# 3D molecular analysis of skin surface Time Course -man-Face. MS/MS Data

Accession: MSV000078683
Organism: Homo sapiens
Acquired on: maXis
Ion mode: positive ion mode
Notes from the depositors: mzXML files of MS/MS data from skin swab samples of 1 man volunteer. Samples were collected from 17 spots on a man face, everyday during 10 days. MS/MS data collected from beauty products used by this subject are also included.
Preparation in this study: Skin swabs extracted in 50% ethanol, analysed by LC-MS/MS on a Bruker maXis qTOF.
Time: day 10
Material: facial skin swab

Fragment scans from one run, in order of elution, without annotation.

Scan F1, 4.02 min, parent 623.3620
623.358  100%
560.048  22%
209.157  19%
589.800  18%
539.284  17%
398.240  17%
581.341  17%
588.820  17%
589.138  17%
250.128  16%
518.537  15%
473.776  14%
199.091  14%
524.372  14%
299.118  14%
182.103  13%
324.104  13%
422.108  13%
403.188  13%
352.198  12%
162.068  12%
203.130  12%
581.770  12%
394.978  11%
425.189  11%
554.195  11%
620.347  11%
136.072  11%

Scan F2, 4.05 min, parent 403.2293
403.229  100%
387.190  20%
372.710  16%
364.233  12%
385.209  12%
213.101  11%
119.080  11%
247.144  11%
190.030  11%
367.202  10%
120.077  10%
178.020  9%
316.198  9%
231.120  9%
401.204  9%
335.182  9%
220.164  8%
140.038  7%
89.007  6%
120.948  6%
227.128  6%
401.144  5%
318.158  5%
337.789  5%
339.375  4%
99.938  4%
315.197  4%
219.170  3%

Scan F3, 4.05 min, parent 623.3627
623.360  100%
575.040  41%
288.921  41%
460.190  38%
516.006  38%
263.010  35%
335.222  34%
497.236  34%
536.007  34%
525.302  33%
351.250  32%
147.038  31%
521.305  30%
566.221  30%
607.050  30%
376.204  29%
197.127  29%
198.065  29%
349.201  28%
363.208  28%
181.057  27%
550.331  27%
380.994  26%
135.117  26%
582.341  26%
363.174  25%
387.188  25%
461.211  25%

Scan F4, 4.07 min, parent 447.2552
447.257  100%
246.175  14%
141.050  14%
235.092  14%
273.121  13%
165.092  13%
166.096  12%
309.210  12%
251.143  12%
330.129  12%
268.865  11%
291.179  11%
175.984  11%
445.250  11%
217.147  10%
338.305  10%
270.958  10%
402.241  10%
257.248  9%
107.085  9%
207.149  9%
245.270  9%
169.085  9%
445.141  9%
118.074  8%
439.724  8%
239.088  8%
411.204  8%

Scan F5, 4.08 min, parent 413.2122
413.207  100%
411.270  38%
247.097  31%
263.136  31%
345.977  29%
372.207  28%
397.203  26%
233.115  24%
337.197  24%
355.208  24%
410.260  24%
267.164  23%
356.867  22%
213.153  22%
227.125  21%
299.183  21%
341.185  21%
193.052  21%
211.098  21%
251.168  17%
353.106  17%
411.195  16%
297.125  15%
268.060  13%
323.863  13%
211.061  8%

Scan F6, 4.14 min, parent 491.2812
491.284  100%
263.133  27%
481.362  19%
254.136  16%
259.978  16%
186.891  15%
298.224  15%
393.255  15%
457.253  15%
265.135  14%
149.131  14%
249.895  14%
440.467  14%
172.077  13%
276.166  13%
361.174  13%
226.122  13%
227.125  13%
456.121  13%
449.261  12%
489.210  12%
213.107  12%
229.094  12%
366.211  12%
489.302  12%
217.056  12%
257.156  11%
429.249  11%

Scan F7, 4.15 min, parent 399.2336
399.234  100%
318.662  51%
343.014  46%
239.134  45%
179.956  39%
173.112  38%
105.066  36%
397.248  36%
237.024  34%
397.291  34%
374.434  32%
180.129  32%
91.052  29%
381.237  28%
381.313  26%
311.192  17%
228.071  10%

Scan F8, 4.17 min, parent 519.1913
519.193  100%
517.163  22%
515.920  14%
508.331  11%
506.919  11%
503.161  11%
247.924  11%
251.187  10%
516.327  10%
492.879  10%
389.196  10%
507.491  10%
269.146  9%
145.018  9%
455.229  9%
473.144  9%
307.168  9%
441.274  9%
486.405  9%
517.291  9%
250.154  8%
237.101  8%
243.109  8%
497.152  8%
308.351  8%
329.230  8%
174.033  7%
459.217  7%

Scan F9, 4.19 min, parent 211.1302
211.131  100%
183.072  56%
194.127  43%
140.092  40%
185.005  35%
193.152  35%
209.119  32%
123.076  30%
149.966  30%
125.988  25%
135.170  25%
157.100  25%
169.857  25%
175.971  17%
209.088  15%

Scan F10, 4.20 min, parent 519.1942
519.195  100%
455.196  14%
510.002  10%
169.020  9%
457.487  9%
476.310  8%
246.931  8%
291.172  8%
517.285  8%
158.977  7%
488.189  7%
475.211  7%
189.063  7%
355.155  7%
396.130  7%
477.135  7%
517.175  7%
495.578  7%
290.157  7%
155.987  6%
517.136  6%
326.250  6%
500.936  6%
251.075  6%
476.983  6%
503.273  6%
327.027  6%
378.439  6%

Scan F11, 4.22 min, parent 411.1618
411.160  100%
209.070  14%
320.178  11%
339.199  11%
285.225  10%
136.088  10%
375.216  9%
393.278  9%
392.241  9%
409.229  8%
324.229  8%
408.223  8%
395.242  8%
223.064  7%
323.237  7%
379.225  7%
345.363  5%
347.222  1%

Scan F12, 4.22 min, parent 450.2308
433.205  100%
155.071  53%
236.088  52%
434.206  50%
146.096  23%
219.120  21%
111.043  20%
236.048  19%
193.127  19%
217.106  19%
289.087  18%
137.061  18%
245.136  18%
263.104  17%
448.292  17%
227.126  17%
278.815  17%
342.259  17%
130.999  16%
263.042  16%
432.260  16%
347.266  16%
403.200  16%
222.188  15%
348.280  15%
407.094  15%
304.224  14%
349.123  14%

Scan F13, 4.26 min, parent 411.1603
411.164  100%
409.221  5%
323.101  4%
131.058  4%
334.902  4%
349.116  4%
332.872  4%
253.147  4%
307.210  4%
156.071  4%
312.809  4%
392.202  4%
378.024  3%
299.173  3%
368.297  3%
138.057  3%
207.132  3%
222.073  3%
356.018  3%
363.261  3%
397.208  3%
180.183  3%
234.183  3%
348.258  3%
408.303  3%
273.138  3%
379.159  3%
297.691  3%

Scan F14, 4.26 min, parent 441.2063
441.206  100%
156.086  23%
165.092  21%
295.227  20%
439.186  20%
223.163  18%
253.096  17%
421.192  17%
183.120  17%
237.178  17%
356.135  17%
161.081  16%
373.164  15%
254.113  14%
283.021  14%
295.255  14%
308.271  14%
221.134  14%
349.242  14%
393.121  13%
426.125  13%
101.026  12%
267.129  12%
423.155  12%
439.269  11%
326.016  10%
245.071  8%
305.186  7%

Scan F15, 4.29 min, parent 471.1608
471.160  100%
213.151  16%
469.251  16%
203.102  16%
198.070  15%
151.082  14%
199.996  14%
468.299  13%
277.049  13%
411.458  13%
268.122  13%
425.229  13%
306.167  12%
455.259  12%
369.830  12%
346.192  11%
298.031  11%
270.067  11%
247.206  10%
176.150  9%
199.895  9%
364.256  9%
417.475  9%
229.022  9%
345.244  9%
469.272  9%
316.130  8%
353.282  7%

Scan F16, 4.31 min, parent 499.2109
499.215  100%
168.976  21%
343.268  19%
469.247  19%
497.303  19%
139.076  19%
371.179  18%
497.272  16%
284.056  15%
291.168  15%
467.261  15%
251.083  14%
491.466  14%
153.109  12%
497.241  12%
227.125  12%
118.893  11%
496.220  11%
433.224  11%
276.139  10%
390.854  9%
479.821  9%
430.181  6%

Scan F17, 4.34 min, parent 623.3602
623.358  100%
620.329  54%
389.192  50%
594.065  50%
561.032  50%
273.129  47%
494.130  47%
605.848  47%
620.837  46%
621.061  46%
258.149  44%
350.892  43%
354.098  43%
279.117  41%
621.581  41%
257.139  37%
416.195  37%
301.166  35%
199.094  34%
191.080  33%
221.080  33%
272.155  31%
495.223  31%
621.254  31%
591.807  30%
247.122  29%
188.065  28%
387.215  28%

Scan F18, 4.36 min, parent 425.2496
397.259  100%
115.072  92%
153.016  85%
163.116  83%
288.921  80%
423.187  80%
156.950  76%
196.072  76%
291.199  76%
348.190  76%
391.283  76%
423.261  71%
323.684  69%
231.050  66%
294.099  66%
230.899  59%
276.139  58%
333.199  58%
423.233  58%
368.041  56%
422.161  56%
339.202  54%
365.240  54%
370.079  54%
167.134  46%
223.180  46%
282.181  46%
287.124  46%

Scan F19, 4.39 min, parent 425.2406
198.810  100%
93.069  95%
341.196  90%
123.076  81%
231.178  81%
419.805  81%
155.066  75%
224.914  71%
161.097  70%
189.090  66%
423.226  66%
423.344  64%
358.663  63%
137.021  61%
409.214  61%
233.015  59%
254.142  58%
376.961  58%
311.189  53%
349.268  49%
343.224  47%
411.236  46%
380.093  44%
391.209  39%
389.267  31%
422.214  31%
383.851  24%
285.165  19%

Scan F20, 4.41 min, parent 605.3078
603.213  100%
603.246  90%
495.175  59%
316.081  54%
444.289  54%
127.072  53%
279.130  52%
591.643  49%
603.304  47%
119.086  46%
590.554  46%
182.109  44%
253.137  44%
417.064  42%
201.093  41%
602.317  41%
605.307  41%
342.215  40%
363.830  40%
429.871  40%
252.232  39%
232.101  38%
588.273  38%
177.089  37%
323.108  37%
239.137  36%
536.330  36%
291.144  34%

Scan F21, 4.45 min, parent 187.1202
187.121  100%
163.111  21%
140.090  20%
141.090  19%
178.113  19%
181.867  19%
125.094  18%
164.801  18%
161.112  18%
185.108  18%
167.142  15%
132.051  15%
152.945  13%
182.953  11%
144.958  8%
162.005  4%

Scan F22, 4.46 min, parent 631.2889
631.291  100%
527.545  30%
169.137  29%
583.144  29%
157.105  28%
243.124  25%
510.177  24%
613.363  23%
440.100  21%
293.159  21%
598.217  21%
628.804  21%
362.181  19%
402.142  19%
595.304  19%
243.165  18%
573.329  18%
441.286  18%
497.143  18%
599.317  18%
595.596  17%
466.909  16%
305.051  16%
281.136  15%
575.284  14%
585.006  13%
613.403  13%
383.212  11%

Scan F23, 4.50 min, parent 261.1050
261.108  100%
236.186  27%
123.078  25%
225.153  25%
259.122  22%
243.239  22%
259.085  22%
251.140  21%
161.911  3%

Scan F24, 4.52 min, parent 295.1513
295.149  100%
293.232  31%
181.124  30%
205.124  30%
227.131  29%
248.792  28%
293.135  28%
235.144  27%
111.116  26%
158.969  24%
293.206  24%
177.100  23%
239.088  23%
271.092  22%
277.248  22%
277.223  20%
112.881  19%
236.140  19%
279.237  19%
183.101  17%
179.108  16%
293.164  15%
212.088  12%
244.918  12%
253.159  6%

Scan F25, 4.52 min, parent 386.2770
386.278  100%
146.072  36%
198.114  36%
247.138  36%
297.248  36%
325.923  35%
327.239  34%
344.206  33%
384.222  32%
349.242  31%
264.209  31%
367.282  31%
357.409  30%
289.172  28%
221.196  28%
173.107  27%
205.186  27%
270.179  26%
307.199  26%
225.084  25%
230.135  25%
174.109  24%
337.295  24%
355.129  23%
221.136  22%
383.169  22%
384.038  22%
147.075  20%

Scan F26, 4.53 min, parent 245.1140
187.118  100%
147.991  48%
156.074  48%
202.946  48%
245.115  48%
243.096  42%
174.156  38%
208.070  36%
205.132  30%
227.131  28%
181.060  21%
135.052  7%

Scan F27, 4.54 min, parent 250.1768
116.121  100%
177.086  98%
233.112  93%
215.175  91%
108.076  89%
84.055  87%
234.119  80%
245.102  78%
215.029  76%
247.995  76%
74.927  67%
205.112  64%
248.152  51%

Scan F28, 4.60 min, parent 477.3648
250.178  100%
252.128  30%
267.119  28%
278.097  27%
380.943  26%
251.177  25%
344.172  25%
430.230  23%
475.234  23%
121.044  23%
250.138  23%
321.222  23%
463.269  23%
475.209  23%
365.206  22%
475.332  22%
232.059  21%
177.062  20%
220.125  20%
429.900  18%
211.009  18%
217.802  18%
301.090  17%
261.096  17%
419.189  17%
463.234  16%
249.153  15%
306.188  14%

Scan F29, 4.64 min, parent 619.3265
619.325  100%
457.279  33%
261.154  22%
616.966  21%
458.334  20%
458.268  18%
295.155  17%
203.054  15%
325.190  15%
338.235  15%
281.129  15%
383.138  14%
250.185  13%
271.115  13%
208.015  13%
204.053  12%
467.154  12%
347.089  12%
351.172  12%
617.357  12%
435.278  11%
430.929  11%
448.806  11%
549.346  11%
582.409  11%
542.255  11%
128.959  10%
556.314  10%

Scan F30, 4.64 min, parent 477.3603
250.178  100%
148.030  15%
197.125  14%
422.787  14%
123.045  14%
475.263  14%
251.181  13%
459.281  12%
171.086  12%
365.225  11%
460.335  11%
351.254  11%
415.136  11%
280.265  10%
408.199  10%
126.006  9%
299.180  9%
307.112  9%
459.332  9%
429.228  9%
460.284  9%
250.128  8%
421.176  8%
318.218  8%
475.229  8%
395.995  7%
456.300  7%
250.305  6%

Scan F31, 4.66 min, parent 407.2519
405.228  100%
159.962  67%
250.179  57%
224.911  52%
139.053  50%
271.161  48%
365.278  46%
121.040  43%
293.174  43%
256.113  42%
110.072  39%
203.178  37%
221.071  37%
299.187  37%
278.230  36%
389.247  35%
229.148  32%
337.094  29%
235.140  28%
277.225  26%
239.082  18%
262.233  16%
378.094  10%

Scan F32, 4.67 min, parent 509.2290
506.339  100%
506.940  47%
506.605  43%
401.240  42%
250.175  41%
110.074  37%
265.096  36%
269.074  36%
266.183  35%
493.922  34%
208.139  33%
155.051  32%
507.339  31%
289.175  30%
507.268  30%
439.223  28%
217.074  25%
314.882  25%
239.088  24%
509.234  24%
390.048  23%
194.029  22%
471.284  22%
486.572  22%
282.148  21%
361.151  20%
375.212  20%
501.684  19%

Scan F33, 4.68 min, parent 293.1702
293.174  100%
183.099  54%
235.128  37%
135.122  25%
189.123  25%
219.217  24%
134.076  24%
111.081  23%
123.042  23%
198.191  23%
197.083  22%
277.215  22%
151.074  22%
161.805  21%
231.214  20%
178.092  20%
226.950  20%
246.190  19%
291.145  19%
154.940  19%
237.224  17%
273.171  16%
291.199  16%
231.008  16%
236.131  16%
291.107  16%
165.087  15%
166.091  15%

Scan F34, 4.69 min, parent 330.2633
330.264  100%
328.190  39%
195.146  33%
102.091  32%
139.048  31%
207.838  28%
270.238  27%
240.040  25%
271.164  25%
261.164  23%
312.267  18%
314.258  18%
288.252  17%
271.190  11%
303.135  9%
123.078  6%
170.844  6%
283.235  4%

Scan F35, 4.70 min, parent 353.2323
353.231  100%
351.214  47%
323.015  30%
338.155  30%
109.066  30%
293.172  28%
135.048  27%
149.104  25%
188.180  25%
251.165  24%
277.092  24%
335.222  24%
197.032  23%
285.212  23%
315.197  23%
282.201  21%
309.901  19%
327.145  19%
102.965  18%
299.170  18%
265.145  16%
217.109  14%
255.117  14%

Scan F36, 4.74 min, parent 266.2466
266.246  100%
247.133  44%
135.118  43%
264.144  42%
167.075  41%
205.083  41%
264.173  39%
243.093  38%
117.124  36%
121.069  36%
163.083  35%
147.137  33%
147.077  32%
264.115  31%
264.199  30%
221.056  28%
123.063  26%
250.179  26%
173.159  25%
195.109  23%
234.220  14%

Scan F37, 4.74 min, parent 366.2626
366.263  100%
307.701  52%
147.113  38%
112.088  34%
325.937  33%
364.218  33%
299.183  30%
125.094  27%
230.812  27%
347.270  27%
348.250  26%
114.062  22%
197.105  17%
116.844  14%
299.231  9%
137.882  5%

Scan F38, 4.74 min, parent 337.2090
335.131  100%
132.094  53%
335.176  53%
293.281  52%
156.945  48%
321.204  47%
212.172  46%
311.185  45%
225.111  43%
147.060  37%
279.912  36%
294.182  35%
266.131  30%
305.346  28%
146.990  24%
252.139  5%

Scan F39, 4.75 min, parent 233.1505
233.152  100%
159.052  15%
162.157  14%
189.126  12%
217.103  11%
135.045  10%
216.939  10%
159.122  9%
162.091  8%
186.054  8%
231.017  8%
142.149  4%

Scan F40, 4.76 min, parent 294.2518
294.255  100%
276.245  64%
292.205  59%
183.097  57%
75.900  49%
292.161  47%
123.041  45%
262.220  44%
96.077  43%
193.082  41%
276.162  41%
226.948  40%
105.066  39%
181.081  38%
251.155  37%
164.147  29%
259.173  27%
229.148  26%
151.074  23%
267.802  23%
250.188  21%
292.235  21%
102.852  19%
275.174  18%
264.189  8%
165.123  7%

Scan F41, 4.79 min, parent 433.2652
365.276  100%
366.285  20%
148.047  15%
400.240  14%
125.034  13%
241.235  13%
414.263  13%
430.355  13%
240.244  13%
225.114  12%
381.464  12%
415.266  12%
431.265  12%
316.116  12%
399.217  12%
196.988  11%
416.240  11%
277.109  10%
362.257  10%
308.281  9%
433.267  9%
171.136  9%
289.144  8%
414.275  8%
304.172  7%
429.525  7%
413.415  3%

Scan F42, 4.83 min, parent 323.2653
323.267  100%
262.213  69%
264.228  16%
263.216  11%
321.243  10%
250.827  9%
210.801  9%
120.981  9%
180.159  9%
269.097  9%
214.790  9%
259.177  9%
249.248  8%
233.179  7%
303.208  7%
121.095  7%
300.086  7%
259.042  7%
176.801  7%
285.276  6%
321.202  6%
249.125  6%
258.073  6%
262.123  6%
308.044  6%
237.147  5%
248.011  5%
308.243  5%

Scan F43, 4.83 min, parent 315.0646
315.064  100%
313.184  22%
262.739  17%
313.155  16%
109.099  15%
277.222  14%
120.079  13%
208.139  13%
313.130  13%
104.881  12%
251.206  12%
276.182  12%
274.102  11%
285.114  11%
295.238  11%
179.111  10%
300.283  10%
189.093  10%
297.067  10%
172.095  9%
249.842  9%
276.953  8%
295.199  8%
292.284  7%
250.740  7%
251.228  6%
245.077  6%
255.238  6%

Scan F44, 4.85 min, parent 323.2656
323.267  100%
262.213  77%
263.215  20%
321.203  14%
264.239  9%
105.853  9%
141.072  8%
315.028  8%
321.090  7%
234.184  7%
85.020  7%
288.195  7%
308.250  7%
105.071  6%
181.184  6%
216.875  6%
159.907  6%
135.053  6%
321.290  6%
195.143  6%
245.969  6%
290.246  6%
251.929  5%
227.273  5%
253.242  5%
305.228  5%
159.097  4%
260.258  4%

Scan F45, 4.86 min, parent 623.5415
323.264  100%
324.270  23%
262.216  22%
573.934  19%
312.194  17%
121.957  16%
620.576  15%
289.131  14%
393.978  13%
531.268  13%
591.968  13%
427.108  12%
621.960  12%
421.888  12%
550.327  12%
172.145  12%
225.115  11%
327.211  11%
620.859  11%
217.139  11%
587.440  11%
206.143  10%
263.214  10%
273.125  10%
389.214  10%
562.071  10%
597.541  10%
585.420  10%

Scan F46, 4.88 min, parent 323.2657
323.266  100%
262.212  43%
264.222  15%
141.133  14%
239.162  14%
285.283  14%
321.197  14%
159.967  14%
126.082  12%
265.232  12%
291.695  12%
321.209  12%
302.120  12%
305.174  11%
267.272  11%
263.217  10%
121.102  10%
289.165  10%
229.203  10%
268.122  10%
136.077  10%
245.960  9%
287.111  9%
228.830  9%
302.037  9%
253.147  8%
308.285  8%
265.135  8%

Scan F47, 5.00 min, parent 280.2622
280.262  100%
278.243  17%
278.220  12%
214.204  10%
167.031  9%
197.188  9%
262.242  9%
263.162  9%
223.136  9%
260.251  8%
248.240  8%
249.232  8%
263.200  8%
107.085  7%
278.193  6%
214.224  6%
120.083  5%
211.061  5%
264.196  4%
166.209  4%
235.819  3%
76.962  1%

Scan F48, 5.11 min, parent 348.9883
348.988  100%
272.982  32%
347.227  18%
274.978  16%
229.752  12%
327.200  12%
125.101  11%
239.079  11%
237.144  10%
339.082  10%
213.014  10%
331.882  9%
253.042  9%
278.908  9%
346.299  9%
155.069  9%
217.009  9%
347.158  8%
181.942  8%
139.020  8%
225.879  8%
332.310  8%
293.039  8%
325.847  8%
227.210  7%
329.085  7%
342.421  7%
347.263  7%

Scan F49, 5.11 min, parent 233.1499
233.152  100%
135.053  15%
215.181  12%
175.114  11%
230.238  8%
231.241  8%
135.931  7%

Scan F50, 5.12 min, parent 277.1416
277.142  100%
149.024  8%
273.141  8%
125.060  8%
109.097  8%
220.105  8%
252.821  8%
165.087  7%
275.171  7%
160.988  7%
162.969  7%
177.089  7%
211.984  7%
217.147  6%
256.859  6%
261.190  6%
158.122  6%
166.119  4%
274.937  3%
208.757  3%
275.125  3%
107.067  2%

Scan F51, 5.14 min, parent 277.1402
277.140  100%
159.871  13%
133.100  11%
153.124  11%
162.104  10%
233.061  9%
181.122  9%
183.028  9%
252.998  9%
200.876  8%
215.175  8%
275.171  8%
139.170  7%
274.890  6%
220.184  5%
183.050  3%
